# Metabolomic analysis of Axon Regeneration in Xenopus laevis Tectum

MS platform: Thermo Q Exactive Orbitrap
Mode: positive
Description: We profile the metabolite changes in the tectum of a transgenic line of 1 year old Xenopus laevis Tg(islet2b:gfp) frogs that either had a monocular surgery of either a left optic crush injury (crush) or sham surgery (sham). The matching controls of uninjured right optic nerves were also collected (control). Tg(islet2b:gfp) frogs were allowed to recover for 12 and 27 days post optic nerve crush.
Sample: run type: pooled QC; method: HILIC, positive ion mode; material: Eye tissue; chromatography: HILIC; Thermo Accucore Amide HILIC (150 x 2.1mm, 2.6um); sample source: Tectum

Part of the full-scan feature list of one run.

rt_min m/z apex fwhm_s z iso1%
4.66 240.1797 1.8e5 50 - -
4.66 196.1438 1.8e5 16 - -
4.66 256.0241 1.4e5 24 - -
4.66 94.0528 1.2e5 68 - -
4.66 236.1292 9.5e4 12 - -
4.66 363.1611 7.7e4 17 - -
4.66 95.0621 7.5e4 25 - -
4.66 154.9767 7.1e4 24 - -
4.66 490.2840 6.7e4 21 - -
4.66 322.2206 6.3e4 6 - -
4.66 70.0656 4.8e4 44 - -
4.66 140.0013 4.8e4 30 - -
4.66 244.0919 4.7e4 17 - -
4.66 132.1380 4.2e4 14 - -
4.66 180.1014 3.8e4 12 - -
4.66 135.1012 3.1e4 27 - -
4.67 222.0542 3.9e5 20 - -
4.67 200.0224 3.2e5 23 - -
4.67 120.0806 2.6e5 21 - -
4.67 117.1103 1.9e5 19 - -
4.67 94.0654 1.7e5 22 - -
4.67 260.0432 1.5e5 21 - -
4.67 284.2057 1.4e5 8 - -
4.67 150.1121 9.4e4 17 - -
4.67 278.2316 9.4e4 51 - -
4.67 162.1120 6.2e4 29 - -
4.67 164.1275 5.4e4 14 - -
4.67 350.3252 3.9e4 16 - -
4.70 172.1326 5.8e4 19 - -
4.70 115.0501 5.3e4 66 - -
4.70 199.9984 4.1e4 18 - -
4.72 108.0683 1.1e5 39 - -
4.72 242.0520 1.1e5 21 - -
4.72 323.2299 5.1e4 9 - -
4.72 284.0978 5.0e4 16 - -
4.74 197.0002 2.4e5 6 - -
4.74 91.8623 1.3e5 27 - -
4.74 207.1121 7.2e4 24 - -
4.74 87.7101 6.1e4 8 - -
4.74 776.4848 3.7e4 10 - -
4.75 80.0499 2.0e5 43 - -
4.75 147.1171 1.1e5 6 - -
4.75 107.0604 7.1e4 72 - -
4.75 152.1277 6.7e4 38 - -
4.75 331.2078 5.7e4 24 - -
4.75 107.0704 4.9e4 34 - -
4.75 321.2179 3.9e4 8 - -
4.77 252.0187 4.7e4 8 - -
4.77 123.0996 3.4e4 7 - -
4.77 96.0275 3.3e4 13 - -
4.79 103.5138 8.5e4 12 - -
4.79 841.5203 4.4e4 9 - -
4.82 100.0870 2.6e5 11 - -
4.82 168.1225 1.8e5 45 - -
4.82 79.0295 1.6e5 10 - -
4.82 98.0432 1.5e5 67 - -
4.82 104.0699 1.4e5 4 - -
4.82 420.3303 1.2e5 14 - -
4.82 124.1119 1.2e5 15 - -
4.82 132.0805 9.6e4 38 - -
4.82 143.0811 9.6e4 9 - -
4.82 151.0960 9.4e4 47 - -
4.82 108.0808 5.7e4 49 - -
4.82 119.1444 5.5e4 17 - -
4.82 182.1381 5.4e4 47 - -
4.82 234.1328 4.7e4 48 - -
4.82 87.7130 4.1e4 29 - -
4.82 150.0909 3.7e4 6 - -
4.82 208.1536 3.5e4 11 - -
4.84 106.1075 9.0e4 13 - -
4.84 106.0457 6.5e4 15 - -
4.84 87.7144 6.1e4 16 - -
4.84 164.1429 4.7e4 22 - -
4.84 789.4371 4.6e4 8 - -
4.84 88.0509 4.1e4 22 - -
4.84 164.1065 2.6e4 16 - -
4.85 104.1259 3.8e5 4 - -
4.85 104.0984 3.3e5 4 - -
4.85 104.0883 2.5e5 8 - -
4.85 208.2093 1.4e5 14 - -
4.85 104.2201 1.4e5 7 - -
4.85 104.7042 9.8e4 10 - -
4.85 121.0680 6.8e4 16 - -
4.85 110.0713 6.8e4 36 - -
4.85 220.1172 6.8e4 16 - -
4.87 82.0485 3.2e5 6 - -
4.87 104.1262 2.9e5 11 - -
4.87 104.0915 2.9e5 6 - -
4.87 253.2112 2.8e5 15 - -
4.87 104.1238 2.4e5 6 - -
4.87 104.1199 2.4e5 7 - -
4.87 104.1680 2.1e5 6 - -
4.87 313.1971 1.2e5 9 - -
4.87 193.1429 8.4e4 47 - -
4.87 131.1176 6.8e4 43 - -
4.87 198.1361 5.7e4 20 - -
4.87 708.4864 5.3e4 26 - -
4.89 197.0002 1.9e5 7 - -
4.89 238.1276 1.6e5 15 - -
4.89 206.1017 1.6e5 7 - -
